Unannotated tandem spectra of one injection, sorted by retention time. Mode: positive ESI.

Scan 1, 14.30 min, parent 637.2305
intermediate (5-20%)	181.0927, 235.0840, 263.1258, 279.0822, 281.0602, 297.0901, 467.1846, 524.5173
dominant (20-100%)	83.0484

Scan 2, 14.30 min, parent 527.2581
minor (0-5%)	149.0894, 153.0900
intermediate (5-20%)	84.0528, 181.0820, 245.1142, 247.1350, 248.1427, 263.1298, 281.1388
dominant (20-100%)	83.0487

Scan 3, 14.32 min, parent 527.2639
minor (0-5%)	233.1496, 263.1786, 339.1100
intermediate (5-20%)	84.0529, 181.0879, 247.1345, 263.1253, 281.1383, 476.1494
dominant (20-100%)	83.0494

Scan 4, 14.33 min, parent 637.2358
minor (0-5%)	217.1216, 395.2238, 577.2504
intermediate (5-20%)	84.0547, 181.0836, 235.0907, 263.1339, 279.0729, 495.1686
dominant (20-100%)	83.0496

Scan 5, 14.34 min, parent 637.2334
minor (0-5%)	101.0735, 181.1401
intermediate (5-20%)	84.0535, 181.0880, 235.0875, 263.1276, 279.0671, 495.1760, 577.2106
dominant (20-100%)	83.0491

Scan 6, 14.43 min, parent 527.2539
minor (0-5%)	385.7013
intermediate (5-20%)	181.0875, 263.1231
dominant (20-100%)	83.0502, 247.1275

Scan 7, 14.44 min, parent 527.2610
minor (0-5%)	131.1006, 163.0672, 177.0673, 181.0904, 227.0539
intermediate (5-20%)	84.0524, 247.1351, 263.1354, 281.1206
dominant (20-100%)	83.0492

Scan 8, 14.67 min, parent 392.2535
intermediate (5-20%)	207.1111, 209.1793, 261.1344, 293.1764, 308.2572, 309.1933, 377.3354
dominant (20-100%)	308.1989, 376.2559, 377.2617

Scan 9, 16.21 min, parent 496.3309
minor (0-5%)	97.0689, 105.1080
intermediate (5-20%)	125.0039, 185.0748, 478.3347
dominant (20-100%)	104.1062, 184.0743

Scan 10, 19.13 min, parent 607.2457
dominant (20-100%)	547.2159

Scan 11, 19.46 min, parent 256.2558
intermediate (5-20%)	69.0698, 89.0809, 100.0811, 186.1823
dominant (20-100%)	74.0598, 88.0768, 97.0666, 102.0928, 116.1063, 116.1318

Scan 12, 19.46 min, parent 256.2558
intermediate (5-20%)	69.0693, 71.0842, 83.0817, 85.1019, 97.1030, 100.0758, 116.1064
dominant (20-100%)	74.0607, 88.0758, 102.0915

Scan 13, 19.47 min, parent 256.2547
intermediate (5-20%)	69.0673, 71.0861, 95.0859, 97.0624, 103.0948, 116.1080, 214.2109
dominant (20-100%)	74.0601, 88.0740, 102.0915

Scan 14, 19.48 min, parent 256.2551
intermediate (5-20%)	69.0700, 83.0853, 85.1048, 93.0684
dominant (20-100%)	71.0827, 74.0589, 88.0758, 102.0903, 116.1048, 130.1204

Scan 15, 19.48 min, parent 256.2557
intermediate (5-20%)	83.0873, 85.1031, 97.1016, 109.1066, 114.0867
dominant (20-100%)	71.0865, 74.0599, 88.0750, 102.0908, 116.1060

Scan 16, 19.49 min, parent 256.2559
intermediate (5-20%)	69.0682, 71.0836, 83.0842, 95.0846, 97.1174, 100.0752, 116.1048, 144.1373
dominant (20-100%)	88.0755, 102.0898

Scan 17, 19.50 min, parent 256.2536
intermediate (5-20%)	69.0693, 71.0848, 74.0610, 86.0605, 97.0998, 116.1069, 144.1355
dominant (20-100%)	88.0750, 102.0906, 130.1241

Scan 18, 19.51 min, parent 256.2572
intermediate (5-20%)	69.0680, 74.0611, 83.0860, 85.1025, 86.0926, 116.1067, 144.1480, 206.0927
dominant (20-100%)	88.0755, 102.0906

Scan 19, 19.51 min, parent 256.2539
intermediate (5-20%)	69.0681, 71.0851, 83.0918, 89.0775, 100.0722, 116.1100
dominant (20-100%)	74.0582, 88.0758, 102.0929, 103.1031

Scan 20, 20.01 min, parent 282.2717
dominant (20-100%)	69.0692, 71.0849, 81.0683, 83.0855, 86.0598, 95.0860, 97.1007, 100.0778, 111.1200, 114.0910

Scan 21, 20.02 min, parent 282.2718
dominant (20-100%)	69.0703, 81.0699, 83.0862, 86.0597, 93.0696, 95.0864, 97.1005, 100.0761, 111.0794, 135.1146

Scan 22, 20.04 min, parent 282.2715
dominant (20-100%)	69.0688, 81.0692, 83.0853, 95.0868, 97.0653, 97.1019, 100.0751, 107.0848, 109.0989, 114.0897

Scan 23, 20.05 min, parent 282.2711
dominant (20-100%)	69.0698, 71.0845, 83.0854, 86.0590, 95.0849, 97.0652, 97.1008, 100.0757, 111.1172, 121.1003

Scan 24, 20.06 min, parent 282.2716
dominant (20-100%)	69.0697, 71.0851, 81.0703, 83.0845, 95.0860, 97.0634, 97.1014, 100.0759, 111.1164, 114.0912

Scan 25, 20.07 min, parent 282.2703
dominant (20-100%)	69.0690, 71.0845, 81.0689, 83.0863, 97.1019, 100.0754, 107.0837, 111.1156, 114.0901, 121.1015

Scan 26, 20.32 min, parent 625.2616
intermediate (5-20%)	211.1662, 538.2865, 593.2527, 607.2641
dominant (20-100%)	625.2650

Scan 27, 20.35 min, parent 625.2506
dominant (20-100%)	451.2203, 475.3315, 494.0167, 504.2658, 538.2604, 539.2483, 539.3199, 549.2592, 565.2844

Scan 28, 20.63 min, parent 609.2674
minor (0-5%)	577.2101, 592.2526
intermediate (5-20%)	131.1463, 531.2333, 532.2617, 554.1655, 591.2605, 592.3291
dominant (20-100%)	609.2748

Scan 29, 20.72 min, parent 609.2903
intermediate (5-20%)	277.2115, 535.2744, 559.2977, 569.0526, 577.2579, 578.2889, 593.2684
dominant (20-100%)	559.2220, 591.2613, 592.2518

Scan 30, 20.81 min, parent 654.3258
minor (0-5%)	212.1471
intermediate (5-20%)	581.2384, 582.2380, 638.3520, 638.4280, 639.2694, 639.3204
dominant (20-100%)	637.3032, 638.2964

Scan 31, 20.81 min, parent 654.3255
minor (0-5%)	207.1179, 582.2359
intermediate (5-20%)	637.4984, 639.3050
dominant (20-100%)	581.2390, 637.3011, 638.3051

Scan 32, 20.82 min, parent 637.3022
minor (0-5%)	393.0942, 469.1187, 526.2380, 583.3615
intermediate (5-20%)	525.1757, 583.3063
dominant (20-100%)	581.2383, 582.2368, 637.3024

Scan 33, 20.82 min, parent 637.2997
minor (0-5%)	337.0275, 393.1414, 526.1702, 583.2509
intermediate (5-20%)	393.0835, 525.1895, 582.2474, 582.3434
dominant (20-100%)	581.2415, 637.3023

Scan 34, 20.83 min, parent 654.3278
minor (0-5%)	582.2676, 609.5054, 637.4536
intermediate (5-20%)	581.2388, 581.2979, 639.3099
dominant (20-100%)	637.3015, 638.3059

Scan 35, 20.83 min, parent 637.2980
minor (0-5%)	313.2934, 393.1576, 526.1927, 581.4271
intermediate (5-20%)	393.0864, 525.1760, 583.2629
dominant (20-100%)	581.2459, 582.2454, 637.3019

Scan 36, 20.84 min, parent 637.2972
minor (0-5%)	337.0250, 526.1627, 583.2365, 583.2953
intermediate (5-20%)	393.0865, 525.1879
dominant (20-100%)	581.2427, 582.2543, 637.3008

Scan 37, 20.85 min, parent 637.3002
minor (0-5%)	301.2345, 337.0189, 393.0815, 581.4626, 583.2544
intermediate (5-20%)	525.1782
dominant (20-100%)	581.2406, 582.2429, 637.3033

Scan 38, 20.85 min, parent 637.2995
minor (0-5%)	189.1604, 337.0271
intermediate (5-20%)	393.0806, 525.1830, 583.2505
dominant (20-100%)	581.2423, 582.2428, 637.3060

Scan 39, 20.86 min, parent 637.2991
minor (0-5%)	177.1064, 393.0772, 393.1481, 526.1798, 583.2585
intermediate (5-20%)	525.1710
dominant (20-100%)	581.2432, 582.2476, 637.3035

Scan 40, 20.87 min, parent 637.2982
minor (0-5%)	337.0202, 581.5139
intermediate (5-20%)	393.0689, 525.1979, 526.1967, 583.2466
dominant (20-100%)	581.2433, 582.2442

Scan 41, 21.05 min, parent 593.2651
minor (0-5%)	127.0813, 533.3291, 591.2692
dominant (20-100%)	593.2731

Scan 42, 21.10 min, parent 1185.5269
minor (0-5%)	596.2713
intermediate (5-20%)	595.2740, 595.4192
dominant (20-100%)	593.2723, 594.2733

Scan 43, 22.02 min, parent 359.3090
dominant (20-100%)	71.0856, 81.0703, 83.0850, 85.1005, 95.0858, 97.0985, 99.1171, 109.1013, 123.1160, 267.2701

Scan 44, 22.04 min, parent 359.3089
intermediate (5-20%)	69.0686
dominant (20-100%)	67.0544, 71.0851, 81.0693, 83.0856, 85.1012, 95.0855, 97.1008, 109.1004, 123.1171

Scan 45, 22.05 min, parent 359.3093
intermediate (5-20%)	267.2696, 341.3026
dominant (20-100%)	67.0545, 71.0859, 81.0698, 85.1003, 95.0862, 97.1015, 109.1011, 123.1160

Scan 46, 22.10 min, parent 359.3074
intermediate (5-20%)	267.2652
dominant (20-100%)	71.0849, 81.0708, 83.0840, 85.1006, 95.0844, 97.1000, 109.1011, 111.1158, 123.1157

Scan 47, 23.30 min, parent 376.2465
dominant (20-100%)	126.0548, 209.1535, 292.2077, 293.1881, 302.1866

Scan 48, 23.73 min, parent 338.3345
dominant (20-100%)	69.0699, 81.0698, 83.0853, 95.0856, 97.0641, 97.1007, 100.0750, 109.1000, 114.0898, 135.1165

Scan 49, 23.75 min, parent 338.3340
dominant (20-100%)	69.0694, 71.0840, 81.0689, 83.0848, 95.0864, 97.1001, 100.0759, 109.0995, 114.0920, 135.1185

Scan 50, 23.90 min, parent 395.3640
minor (0-5%)	71.0814, 308.9816
intermediate (5-20%)	133.0947, 145.1007, 269.2544, 302.1833, 378.2670, 378.3252
dominant (20-100%)	376.2578, 377.2607

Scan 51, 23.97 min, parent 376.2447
dominant (20-100%)	209.1234, 275.1795, 276.1716, 292.2113, 293.1893, 302.1934

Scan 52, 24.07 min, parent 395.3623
minor (0-5%)	119.0860
intermediate (5-20%)	83.0843, 133.1023, 135.1150, 145.0983, 147.1157, 378.2643, 395.3626
dominant (20-100%)	376.2564, 377.2633

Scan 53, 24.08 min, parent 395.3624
intermediate (5-20%)	81.0695, 95.0866, 107.0864, 145.1011, 147.1149, 303.1693, 378.2621
dominant (20-100%)	376.2583, 377.2617, 395.3605

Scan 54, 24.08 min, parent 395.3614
intermediate (5-20%)	95.0842, 123.1209, 125.1365, 133.0979, 135.1149, 145.1003, 159.1172, 378.2640
dominant (20-100%)	376.2605, 377.2607

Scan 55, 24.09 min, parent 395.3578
intermediate (5-20%)	69.0723, 109.1019, 131.0868, 133.1024, 145.1037, 147.1139, 161.1265, 378.2698
dominant (20-100%)	376.2546, 377.2634

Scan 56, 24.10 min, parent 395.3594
intermediate (5-20%)	81.0715, 95.0831, 97.1021, 121.0986, 133.0972, 147.1161, 159.1143, 378.2730
dominant (20-100%)	376.2558, 377.2596

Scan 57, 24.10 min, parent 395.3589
intermediate (5-20%)	81.0714, 85.1002, 97.1028, 133.1024, 145.1036, 378.2551, 395.3647
dominant (20-100%)	159.1163, 376.2578, 377.2632

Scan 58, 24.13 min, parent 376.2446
dominant (20-100%)	292.2047, 293.1969, 302.1822, 303.1885

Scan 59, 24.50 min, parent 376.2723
dominant (20-100%)	89.0625, 209.1236, 275.1671, 292.1948, 293.1851, 302.1854

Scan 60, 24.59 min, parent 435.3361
minor (0-5%)	336.2336
intermediate (5-20%)	107.0831, 121.0657, 124.1157, 133.0967, 135.1144, 161.0954, 180.1098, 197.1209
dominant (20-100%)	179.1032

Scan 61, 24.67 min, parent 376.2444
dominant (20-100%)	135.0843, 209.1240, 292.2096, 293.1834, 302.1866, 303.2204, 356.2722

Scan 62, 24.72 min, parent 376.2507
intermediate (5-20%)	292.2035, 293.1927, 302.1890, 358.2692
dominant (20-100%)	376.2557

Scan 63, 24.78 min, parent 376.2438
dominant (20-100%)	125.1012, 131.0844, 209.1278, 292.1966, 293.1819, 302.1827, 358.2632

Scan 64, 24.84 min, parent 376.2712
dominant (20-100%)	292.1971, 293.1820, 302.1845, 303.1790

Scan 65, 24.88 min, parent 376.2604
intermediate (5-20%)	124.0884, 265.1810, 275.1780, 292.2090, 293.1789, 293.2531
dominant (20-100%)	302.1853, 376.2614

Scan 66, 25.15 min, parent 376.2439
dominant (20-100%)	103.1009, 292.2031, 293.1894, 302.1799, 358.2523

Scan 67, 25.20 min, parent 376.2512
dominant (20-100%)	126.0504, 292.2021, 293.1869, 302.1852, 303.2023, 360.2423, 373.0099

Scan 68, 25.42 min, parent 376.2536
minor (0-5%)	139.0766, 293.1947
intermediate (5-20%)	209.1309, 292.2035, 302.1896, 303.1864, 372.2723
dominant (20-100%)	376.2584

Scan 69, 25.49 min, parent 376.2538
dominant (20-100%)	209.1242, 292.1957, 293.1780, 302.1854, 303.1849

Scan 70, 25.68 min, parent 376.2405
dominant (20-100%)	292.2084, 293.1812, 294.1858, 302.1763, 303.2136

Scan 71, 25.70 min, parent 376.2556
intermediate (5-20%)	209.1272, 209.1645, 292.1950, 293.1867, 303.2014
dominant (20-100%)	302.1866, 376.2587

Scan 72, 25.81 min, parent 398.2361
dominant (20-100%)	398.2416

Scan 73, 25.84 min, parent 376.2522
intermediate (5-20%)	209.1336, 213.1090, 275.1662, 293.1830, 302.1797
dominant (20-100%)	376.2563

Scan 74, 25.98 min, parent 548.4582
minor (0-5%)	149.0919, 157.1178, 213.1544
intermediate (5-20%)	83.0495, 83.0888, 165.0924, 235.1291, 248.1349, 248.2843
dominant (20-100%)	247.1301

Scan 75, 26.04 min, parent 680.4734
intermediate (5-20%)	551.3149, 551.4050, 608.4203, 664.8060, 665.4629, 666.4529
dominant (20-100%)	607.3926, 608.3715, 663.4529, 664.4467

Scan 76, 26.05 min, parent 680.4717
minor (0-5%)	609.4072, 618.6782
intermediate (5-20%)	495.2743, 551.3260, 608.3819, 663.6223, 665.4458
dominant (20-100%)	607.3865, 663.4523, 664.4523

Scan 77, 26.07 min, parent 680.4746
minor (0-5%)	495.2864, 495.4490, 552.3580, 666.4559
intermediate (5-20%)	551.3381, 608.4020, 665.4560
dominant (20-100%)	607.3950, 663.4489, 664.4503

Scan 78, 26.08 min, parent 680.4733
minor (0-5%)	450.3024, 552.3403, 609.3882
intermediate (5-20%)	551.3253, 608.3901, 663.8491, 665.4588
dominant (20-100%)	607.3885, 663.4534, 664.4557

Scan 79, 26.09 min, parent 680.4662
minor (0-5%)	608.5792, 663.6684, 663.7187
intermediate (5-20%)	551.3361, 552.2942, 608.3898, 665.4646
dominant (20-100%)	607.3889, 663.4456, 664.4576

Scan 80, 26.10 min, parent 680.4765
minor (0-5%)	551.5057, 608.4958, 609.5012
intermediate (5-20%)	551.3350, 552.3418, 608.3917, 665.4559
dominant (20-100%)	607.3899, 663.4498, 664.4504

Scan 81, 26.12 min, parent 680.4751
minor (0-5%)	319.1493
intermediate (5-20%)	551.3339, 552.3179, 608.4915, 665.4467, 666.6039
dominant (20-100%)	607.3905, 608.3896, 663.4525, 664.4563

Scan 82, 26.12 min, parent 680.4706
minor (0-5%)	551.4177, 552.3469, 609.3884
intermediate (5-20%)	551.3168, 608.3907, 663.7542, 665.4735
dominant (20-100%)	607.3839, 663.4591, 664.4545

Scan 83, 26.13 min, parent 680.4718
minor (0-5%)	551.2615, 551.4803, 609.4015
intermediate (5-20%)	551.3284, 552.3146, 665.4594
dominant (20-100%)	607.3954, 608.3922, 663.4552, 664.4576

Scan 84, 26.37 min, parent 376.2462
dominant (20-100%)	292.2076, 293.1910, 302.1867, 303.1952, 358.2381, 374.2493

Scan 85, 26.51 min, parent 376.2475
dominant (20-100%)	209.1215, 218.1198, 292.2032, 302.1859, 303.1989, 358.2527

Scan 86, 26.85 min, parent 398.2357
minor (0-5%)	164.0846
dominant (20-100%)	398.2411

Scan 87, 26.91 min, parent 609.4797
intermediate (5-20%)	95.0872, 155.0809, 163.1050, 166.0971, 181.1233, 205.1197, 217.1196, 427.3515, 427.4028
dominant (20-100%)	165.0908

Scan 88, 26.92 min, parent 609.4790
intermediate (5-20%)	97.1017, 135.1184, 166.0883, 199.1091, 203.0992, 427.3624, 428.3775, 609.4744
dominant (20-100%)	165.0916, 181.1204

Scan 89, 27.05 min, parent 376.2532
dominant (20-100%)	292.2042, 293.1976, 302.1862, 303.1832

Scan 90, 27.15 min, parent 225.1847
intermediate (5-20%)	82.0563, 109.0758, 121.0758, 124.0917, 137.1059, 138.1133
dominant (20-100%)	95.0612, 96.0667, 207.1862, 208.1857

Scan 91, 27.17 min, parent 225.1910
intermediate (5-20%)	82.0511, 121.0795, 136.0974, 150.1114, 151.1222, 208.1890
dominant (20-100%)	95.0609, 96.0658, 109.0738, 207.1858

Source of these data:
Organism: Eremophila yinnetharrensis
Instrument: micrOTOF-Q II
Material: leaf extract
Phylogenetic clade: h10
Setting: eremean
Study: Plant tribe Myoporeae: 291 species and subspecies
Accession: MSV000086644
